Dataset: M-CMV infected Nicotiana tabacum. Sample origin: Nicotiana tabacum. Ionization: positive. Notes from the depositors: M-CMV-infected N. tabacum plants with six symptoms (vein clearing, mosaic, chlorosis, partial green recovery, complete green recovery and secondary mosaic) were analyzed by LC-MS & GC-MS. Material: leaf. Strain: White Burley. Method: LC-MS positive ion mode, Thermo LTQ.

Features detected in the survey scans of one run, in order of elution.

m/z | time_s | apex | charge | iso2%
469.2 | 289 | 2.6e4 | 1 | -
987.2 | 289 | 2.5e4 | - | -
521.5 | 289 | 2.3e4 | - | -
934.4 | 289 | 1.9e4 | - | -
884.6 | 289 | 1.6e4 | - | -
356.1 | 289 | 4.6e4 | - | -
321.3 | 289 | 4.0e4 | - | -
373.5 | 289 | 3.9e4 | - | -
340.4 | 289 | 2.1e4 | - | -
355.4 | 289 | 2.0e4 | - | -
695.6 | 289 | 1.9e4 | - | -
415.2 | 289 | 1.8e4 | - | -
342.5 | 289 | 1.7e4 | - | -
383.3 | 289 | 1.7e4 | - | -
676.7 | 289 | 1.5e4 | - | -
994.0 | 289 | 1.3e4 | - | -
681.1 | 290 | 7.0e4 | - | -
701.4 | 290 | 4.6e4 | - | -
710.3 | 290 | 3.5e4 | 1 | -
454.1 | 290 | 3.4e4 | - | -
385.3 | 290 | 2.9e4 | 1 | -
504.5 | 290 | 2.8e4 | - | -
689.2 | 290 | 2.8e4 | 1 | -
723.4 | 290 | 2.3e4 | - | -
414.3 | 290 | 2.3e4 | - | -
307.3 | 290 | 2.3e4 | - | -
382.1 | 290 | 2.3e4 | - | -
384.4 | 290 | 2.2e4 | - | -
929.8 | 290 | 2.1e4 | - | -
713.6 | 290 | 1.9e4 | - | -
721.3 | 290 | 1.7e4 | - | -
737.0 | 290 | 1.7e4 | - | -
343.7 | 290 | 1.7e4 | - | -
700.7 | 290 | 1.6e4 | - | -
459.5 | 290 | 1.4e4 | - | -
897.8 | 290 | 1.3e4 | - | -
315.3 | 290 | 4.5e4 | - | -
316.4 | 290 | 4.2e4 | - | -
916.0 | 290 | 2.8e4 | - | -
505.5 | 290 | 2.6e4 | - | -
594.7 | 290 | 1.6e4 | - | -
683.3 | 290 | 1.3e4 | - | -
214.3 | 291 | 6.8e4 | - | -
92.2 | 291 | 2.9e4 | - | -
594.3 | 291 | 2.3e4 | - | -
500.5 | 291 | 1.8e4 | - | -
595.4 | 291 | 1.5e4 | - | -
926.7 | 291 | 1.4e4 | - | -
974.6 | 291 | 1.3e4 | - | -
272.2 | 291 | 4.0e4 | - | -
506.5 | 291 | 2.1e4 | - | -
995.5 | 291 | 1.9e4 | - | -
543.7 | 291 | 1.5e4 | - | -
485.3 | 291 | 1.4e4 | - | -
993.5 | 291 | 1.4e4 | - | -
977.2 | 291 | 1.3e4 | - | -
503.5 | 291 | 1.3e4 | - | -
509.2 | 291 | 2.6e4 | - | -
236.1 | 291 | 2.5e4 | - | -
996.5 | 291 | 2.0e4 | - | -
461.5 | 291 | 1.8e4 | - | -
325.2 | 291 | 1.5e4 | - | -
616.2 | 291 | 1.3e4 | - | -
190.1 | 292 | 2.1e4 | - | -
911.4 | 292 | 1.6e4 | - | -
339.3 | 292 | 1.3e4 | - | -
334.3 | 292 | 2.3e4 | - | -
252.2 | 292 | 1.5e4 | - | -
401.4 | 292 | 1.4e4 | - | -
363.4 | 293 | 5.4e4 | - | -
837.0 | 293 | 2.5e4 | - | -
464.3 | 293 | 1.5e4 | - | -
108.0 | 293 | 1.5e4 | - | -
250.3 | 293 | 3.3e4 | - | -
440.2 | 293 | 1.8e4 | - | -
477.4 | 293 | 1.7e4 | - | -
615.7 | 293 | 1.5e4 | - | -
317.3 | 293 | 2.1e4 | - | -
299.3 | 293 | 2.0e4 | - | -
516.3 | 293 | 1.4e4 | - | -
731.7 | 294 | 3.3e4 | - | -
331.3 | 294 | 3.1e4 | - | -
726.4 | 294 | 3.0e4 | - | -
332.1 | 294 | 1.9e4 | - | -
904.3 | 294 | 1.5e4 | - | -
488.2 | 294 | 1.5e4 | - | -
501.5 | 294 | 1.3e4 | - | -
373.2 | 295 | 4.9e4 | - | -
296.0 | 295 | 4.5e4 | - | -
319.2 | 295 | 3.0e4 | - | -
247.2 | 295 | 2.0e4 | - | -
547.3 | 295 | 1.8e4 | - | -
471.3 | 295 | 1.7e4 | - | -
521.2 | 295 | 1.4e4 | - | -
341.2 | 295 | 3.5e4 | - | -
223.2 | 296 | 5.2e4 | - | -
322.1 | 296 | 5.0e4 | - | -
879.1 | 296 | 2.9e4 | - | -
219.1 | 296 | 2.5e4 | - | -
413.3 | 296 | 2.4e4 | - | -
927.5 | 296 | 2.0e4 | - | -
408.4 | 296 | 1.8e4 | - | -
563.4 | 296 | 1.8e4 | - | -
425.4 | 296 | 1.4e4 | - | -
429.4 | 296 | 1.4e4 | - | -
760.6 | 296 | 1.4e4 | - | -
325.2 | 296 | 1.3e4 | - | -
524.3 | 296 | 3.3e4 | - | -
766.5 | 296 | 1.3e4 | - | -
761.6 | 296 | 6.6e4 | - | -
195.1 | 296 | 6.5e4 | - | -
791.5 | 296 | 6.0e4 | 1 | -
730.7 | 296 | 5.1e4 | - | -
358.2 | 296 | 3.6e4 | - | -
529.6 | 296 | 2.6e4 | 1 | -
733.6 | 296 | 2.4e4 | - | -
370.3 | 296 | 2.3e4 | - | -
729.4 | 296 | 2.0e4 | - | -
374.1 | 296 | 1.9e4 | - | -
727.4 | 296 | 1.4e4 | - | -
384.4 | 296 | 1.4e4 | - | -
746.1 | 296 | 1.3e4 | - | -
313.3 | 297 | 6.8e4 | 1 | -
778.5 | 297 | 3.2e4 | 1 | -
418.3 | 297 | 2.8e4 | - | -
880.5 | 297 | 2.8e4 | - | -
724.4 | 297 | 2.0e4 | - | -
732.6 | 297 | 1.9e4 | - | -
614.1 | 297 | 1.8e4 | - | -
728.4 | 297 | 1.8e4 | - | -
676.4 | 297 | 1.6e4 | - | -
907.6 | 297 | 1.5e4 | - | -
420.5 | 297 | 1.5e4 | - | -
419.4 | 297 | 1.4e4 | - | -
780.1 | 297 | 1.3e4 | - | -
213.2 | 297 | 7.1e4 | - | -
409.4 | 297 | 5.2e4 | 1 | -
375.4 | 297 | 3.9e4 | - | -
321.2 | 297 | 3.8e4 | - | -
722.7 | 297 | 3.3e4 | 1 | -
588.2 | 297 | 3.2e4 | - | -
789.8 | 297 | 3.2e4 | - | -
227.1 | 297 | 3.2e4 | - | -
417.4 | 297 | 3.1e4 | - | -
677.6 | 297 | 3.1e4 | - | -
308.2 | 297 | 2.7e4 | - | -
593.6 | 297 | 2.1e4 | - | -
416.3 | 297 | 2.0e4 | - | -
443.3 | 297 | 1.9e4 | - | -
742.5 | 297 | 1.7e4 | 1 | -
705.5 | 297 | 1.7e4 | - | -
415.3 | 297 | 1.5e4 | - | -
607.5 | 297 | 1.5e4 | - | -
511.3 | 297 | 1.5e4 | - | -
739.5 | 298 | 7.2e4 | 1 | 17
686.5 | 298 | 4.9e4 | - | -
691.5 | 298 | 4.0e4 | 1 | -
831.9 | 298 | 2.9e4 | 1 | -
554.6 | 298 | 2.6e4 | - | -
721.8 | 298 | 2.6e4 | - | -
523.7 | 298 | 1.8e4 | - | -
263.3 | 298 | 1.7e4 | - | -
602.5 | 298 | 1.7e4 | - | -
794.7 | 298 | 1.6e4 | - | -
407.0 | 298 | 1.5e4 | - | -
399.4 | 298 | 1.5e4 | - | -
453.4 | 298 | 1.4e4 | - | -
439.3 | 298 | 1.4e4 | - | -
852.2 | 298 | 1.3e4 | - | -
448.3 | 298 | 1.3e4 | - | -
593.4 | 298 | 1.7e4 | - | -
767.6 | 298 | 1.3e4 | - | -
599.6 | 299 | 7.3e4 | - | -
519.8 | 299 | 3.0e4 | - | -
401.4 | 299 | 2.6e4 | - | -
999.7 | 299 | 2.4e4 | - | -
396.3 | 299 | 2.0e4 | - | -
589.3 | 299 | 1.6e4 | - | -
590.3 | 299 | 1.3e4 | - | -
159.1 | 299 | 4.3e4 | - | -
569.5 | 299 | 3.9e4 | 1 | -
526.5 | 299 | 2.0e4 | - | -
129.1 | 299 | 2.0e4 | - | -
875.5 | 299 | 1.8e4 | 1 | -
905.6 | 299 | 1.8e4 | - | -
467.3 | 299 | 1.7e4 | - | -
522.3 | 299 | 1.6e4 | - | -
584.4 | 299 | 1.6e4 | - | -
175.1 | 299 | 1.6e4 | - | -
434.5 | 299 | 1.5e4 | - | -
598.7 | 299 | 1.5e4 | - | -
863.0 | 299 | 1.3e4 | - | -
368.2 | 299 | 1.3e4 | - | -
564.4 | 299 | 2.5e4 | - | -
235.2 | 300 | 4.6e4 | - | -
300.3 | 300 | 3.1e4 | - | -
887.8 | 300 | 2.1e4 | - | -
242.3 | 300 | 2.0e4 | - | -
816.6 | 300 | 1.4e4 | - | -
617.5 | 300 | 4.0e4 | 1 | -
295.3 | 300 | 3.4e4 | - | -
258.3 | 300 | 3.2e4 | - | -
612.2 | 300 | 3.0e4 | 1 | -
184.2 | 300 | 2.9e4 | - | -
485.1 | 300 | 2.7e4 | - | -
578.4 | 300 | 1.3e4 | - | -
858.9 | 300 | 1.3e4 | - | -
322.2 | 301 | 4.2e4 | - | -
525.5 | 301 | 3.8e4 | - | -
884.8 | 301 | 3.1e4 | - | -
519.5 | 301 | 2.1e4 | - | -
457.4 | 301 | 2.1e4 | - | -
520.3 | 301 | 2.1e4 | - | -
388.2 | 301 | 1.8e4 | - | -
628.2 | 301 | 1.7e4 | - | -
521.4 | 301 | 1.5e4 | - | -
623.6 | 301 | 1.5e4 | - | -
268.3 | 301 | 1.4e4 | - | -
633.5 | 301 | 1.3e4 | - | -
653.8 | 301 | 1.8e4 | - | -
903.6 | 301 | 1.6e4 | - | -
878.3 | 301 | 1.5e4 | - | -
266.2 | 302 | 7.2e4 | - | -
272.4 | 302 | 6.2e4 | - | -
271.3 | 302 | 4.7e4 | - | -
996.0 | 302 | 3.8e4 | - | -
209.2 | 302 | 3.2e4 | - | -
360.3 | 302 | 2.8e4 | - | -
237.1 | 302 | 2.6e4 | - | -
188.1 | 302 | 2.2e4 | - | -
565.3 | 302 | 1.8e4 | 1 | -
607.7 | 302 | 1.6e4 | - | -
838.6 | 302 | 1.6e4 | - | -
856.6 | 302 | 1.4e4 | - | -
265.2 | 302 | 1.3e4 | - | -
244.1 | 302 | 6.3e4 | - | -
600.6 | 302 | 3.0e4 | 1 | -
698.7 | 302 | 2.6e4 | - | -
122.2 | 302 | 2.4e4 | - | -
364.4 | 302 | 2.1e4 | - | -
249.3 | 302 | 2.0e4 | - | -
815.7 | 302 | 1.7e4 | - | -
793.7 | 302 | 1.6e4 | - | -
700.2 | 302 | 1.5e4 | - | -
998.5 | 302 | 1.4e4 | - | -
669.6 | 302 | 4.1e4 | 1 | -
251.2 | 302 | 3.3e4 | - | -
826.4 | 302 | 3.0e4 | - | -
809.7 | 302 | 2.4e4 | - | -
211.2 | 302 | 2.0e4 | - | -
699.6 | 302 | 2.0e4 | - | -
194.2 | 302 | 1.8e4 | - | -
447.3 | 302 | 1.7e4 | - | -
693.1 | 302 | 1.4e4 | - | -
701.2 | 302 | 1.3e4 | - | -
327.5 | 303 | 6.9e4 | - | -
706.4 | 303 | 4.6e4 | 1 | -
818.4 | 303 | 4.2e4 | - | -
464.3 | 303 | 2.5e4 | - | -
693.8 | 303 | 2.0e4 | 1 | -
610.0 | 303 | 1.9e4 | - | -
813.7 | 303 | 1.8e4 | - | -
463.3 | 303 | 1.6e4 | - | -
412.4 | 303 | 1.6e4 | - | -
491.4 | 303 | 1.5e4 | - | -
621.4 | 303 | 1.4e4 | - | -
750.6 | 303 | 1.4e4 | - | -
335.4 | 303 | 5.8e4 | - | -
313.2 | 303 | 5.3e4 | 1 | -
981.3 | 303 | 2.9e4 | - | -
667.4 | 303 | 1.3e4 | - | -
479.4 | 303 | 1.3e4 | - | -
638.3 | 304 | 5.7e4 | 1 | -
432.0 | 304 | 4.7e4 | - | -
285.3 | 304 | 4.4e4 | - | -
991.8 | 304 | 3.7e4 | - | -
418.5 | 304 | 2.4e4 | - | -
625.6 | 304 | 1.9e4 | - | -
859.7 | 304 | 1.6e4 | - | -
425.4 | 304 | 1.6e4 | - | -
478.3 | 304 | 1.5e4 | - | -
912.8 | 304 | 1.5e4 | - | -
392.3 | 304 | 1.5e4 | - | -
410.4 | 304 | 1.3e4 | - | -
257.3 | 304 | 5.8e4 | - | -
374.5 | 304 | 5.8e4 | - | -
458.0 | 304 | 5.8e4 | 1 | -
643.5 | 304 | 4.7e4 | 1 | -
298.5 | 304 | 4.6e4 | - | -
812.7 | 304 | 3.4e4 | - | -
991.4 | 304 | 2.8e4 | - | -
480.4 | 304 | 2.1e4 | - | -
317.3 | 305 | 7.2e4 | - | -
230.1 | 305 | 4.0e4 | - | -
598.4 | 305 | 3.8e4 | - | -
583.5 | 305 | 2.4e4 | - | -
365.4 | 305 | 2.0e4 | - | -
423.4 | 305 | 2.0e4 | - | -
385.3 | 305 | 1.9e4 | - | -
376.4 | 305 | 1.8e4 | - | -
769.6 | 305 | 1.5e4 | - | -
814.8 | 305 | 1.4e4 | - | -
930.9 | 305 | 1.4e4 | - | -
592.6 | 305 | 1.3e4 | - | -
270.3 | 305 | 1.3e4 | - | -
367.4 | 305 | 1.3e4 | - | -
356.4 | 305 | 7.0e4 | - | -
297.3 | 305 | 5.8e4 | - | -
286.4 | 305 | 3.6e4 | - | -
213.2 | 305 | 3.2e4 | - | -
250.2 | 305 | 2.8e4 | - | -
713.6 | 305 | 2.4e4 | - | -
603.5 | 305 | 2.0e4 | - | -
264.1 | 305 | 1.8e4 | - | -
238.2 | 305 | 1.6e4 | - | -
398.2 | 305 | 1.5e4 | - | -
671.5 | 305 | 1.5e4 | - | -
400.3 | 305 | 1.5e4 | - | -
451.4 | 305 | 1.5e4 | - | -
310.3 | 305 | 1.4e4 | - | -
881.4 | 305 | 3.0e4 | - | -
840.6 | 305 | 2.7e4 | - | -
503.5 | 305 | 2.6e4 | - | -
505.4 | 305 | 2.1e4 | - | -
422.3 | 305 | 2.0e4 | - | -
687.6 | 305 | 1.7e4 | - | -
282.2 | 305 | 1.6e4 | - | -
539.5 | 305 | 1.4e4 | - | -
366.4 | 305 | 1.4e4 | - | -
446.3 | 305 | 1.4e4 | - | -
397.4 | 305 | 1.3e4 | - | -
470.3 | 305 | 1.3e4 | - | -
344.3 | 306 | 6.1e4 | - | -
509.5 | 306 | 5.5e4 | 1 | -
381.4 | 306 | 5.1e4 | - | -
716.5 | 306 | 2.6e4 | - | -
243.3 | 306 | 2.2e4 | - | -
368.4 | 306 | 2.1e4 | - | -
179.3 | 306 | 2.0e4 | - | -
450.3 | 306 | 1.5e4 | - | -
292.2 | 306 | 1.4e4 | - | -
584.7 | 306 | 1.4e4 | - | -
359.3 | 306 | 6.2e4 | - | -
715.6 | 306 | 5.5e4 | 1 | -
710.2 | 306 | 5.3e4 | 1 | -
567.5 | 306 | 3.6e4 | - | -
320.3 | 306 | 3.3e4 | - | -
504.1 | 307 | 7.0e4 | - | -
709.4 | 307 | 3.9e4 | - | -
610.6 | 307 | 2.8e4 | - | -
730.4 | 307 | 2.6e4 | - | -
734.4 | 307 | 2.3e4 | - | -
717.7 | 307 | 2.2e4 | - | -
650.5 | 307 | 1.9e4 | - | -
726.7 | 307 | 1.7e4 | - | -
901.5 | 307 | 1.7e4 | - | -
740.6 | 307 | 1.3e4 | - | -
254.2 | 307 | 5.0e4 | - | -
658.8 | 307 | 3.8e4 | - | -
609.6 | 307 | 2.9e4 | - | -
615.4 | 307 | 2.5e4 | - | -
650.0 | 307 | 2.3e4 | - | -
274.2 | 307 | 1.7e4 | - | -
619.4 | 307 | 1.5e4 | - | -
878.0 | 307 | 1.5e4 | - | -
747.7 | 307 | 1.4e4 | - | -
659.6 | 308 | 6.2e4 | 1 | -
358.5 | 308 | 5.5e4 | - | -
880.4 | 308 | 5.3e4 | - | -
654.3 | 308 | 4.8e4 | - | -
441.5 | 308 | 4.4e4 | - | -
315.3 | 308 | 4.3e4 | - | -
402.5 | 308 | 3.7e4 | - | -
745.5 | 308 | 3.4e4 | - | -
588.1 | 308 | 2.6e4 | - | -
855.2 | 308 | 2.2e4 | - | -
611.4 | 308 | 2.1e4 | - | -
593.5 | 308 | 2.0e4 | - | -
743.4 | 308 | 1.7e4 | - | -
466.2 | 308 | 1.5e4 | - | -
113.1 | 308 | 1.4e4 | - | -
317.4 | 308 | 5.2e4 | - | -
744.9 | 308 | 4.3e4 | - | -
253.3 | 308 | 3.7e4 | - | -
576.7 | 308 | 2.1e4 | - | -
577.8 | 308 | 2.0e4 | - | -
299.4 | 308 | 1.9e4 | - | -
386.4 | 308 | 1.8e4 | - | -
616.1 | 308 | 1.6e4 | - | -
401.2 | 308 | 1.5e4 | - | -
447.3 | 308 | 1.4e4 | - | -
748.8 | 308 | 1.3e4 | - | -
459.5 | 308 | 1.3e4 | - | -
752.4 | 308 | 7.5e4 | - | -
757.0 | 308 | 5.3e4 | - | -
799.7 | 308 | 4.8e4 | 1 | -
758.1 | 308 | 4.8e4 | - | -
231.2 | 308 | 4.3e4 | - | -
415.4 | 308 | 3.2e4 | - | -
673.5 | 308 | 3.1e4 | - | -
